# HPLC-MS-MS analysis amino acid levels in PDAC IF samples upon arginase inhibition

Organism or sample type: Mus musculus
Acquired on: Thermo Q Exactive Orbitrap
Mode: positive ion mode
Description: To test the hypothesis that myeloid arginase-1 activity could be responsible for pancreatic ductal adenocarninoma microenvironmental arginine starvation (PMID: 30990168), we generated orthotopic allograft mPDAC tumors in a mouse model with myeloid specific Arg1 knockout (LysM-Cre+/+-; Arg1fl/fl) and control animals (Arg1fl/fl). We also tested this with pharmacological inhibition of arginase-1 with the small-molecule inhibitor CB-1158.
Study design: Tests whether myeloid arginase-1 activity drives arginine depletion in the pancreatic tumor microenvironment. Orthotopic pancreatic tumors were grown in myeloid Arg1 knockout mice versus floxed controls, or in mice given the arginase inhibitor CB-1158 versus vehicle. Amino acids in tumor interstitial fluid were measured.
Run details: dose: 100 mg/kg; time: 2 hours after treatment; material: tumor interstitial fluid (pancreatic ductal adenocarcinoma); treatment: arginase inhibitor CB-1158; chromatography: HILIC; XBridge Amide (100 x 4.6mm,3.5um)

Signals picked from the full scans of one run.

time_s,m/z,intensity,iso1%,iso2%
717,219.081,6.5e4,-,-
717,419.086,4.0e4,-,-
717,138.091,3.8e4,-,-
717,376.341,3.7e4,-,-
718,162.090,7.4e5,-,-
718,121.087,5.4e5,-,-
718,122.109,2.0e5,-,-
718,199.142,2.0e5,-,-
718,281.127,1.6e5,-,-
718,278.205,1.0e5,-,-
718,138.102,1.0e5,-,-
718,301.190,9.5e4,-,-
718,375.122,8.3e4,-,-
718,139.335,5.3e4,-,-
718,276.040,4.8e4,-,-
718,353.131,4.3e4,-,-
718,409.182,3.9e4,-,-
718,117.066,3.9e4,-,-
720,279.102,6.5e5,-,-
720,122.080,5.6e5,-,-
720,205.154,2.6e5,-,-
720,122.101,1.8e5,-,-
720,272.197,1.7e5,-,-
720,162.112,1.1e5,-,-
720,133.092,9.0e4,-,-
720,399.167,8.8e4,-,-
720,298.096,8.1e4,-,-
720,140.072,7.5e4,-,-
720,139.877,5.5e4,-,-
720,437.123,4.5e4,-,-
721,191.139,7.6e5,11,-
721,419.315,8.3e4,-,-
721,202.044,6.4e4,-,-
721,397.104,4.9e4,-,-
721,123.103,4.4e4,-,-
721,322.169,3.6e4,-,-
721,212.276,3.6e4,-,-
722,140.048,3.3e5,-,-
722,124.089,2.9e5,-,-
722,163.111,1.3e5,-,-
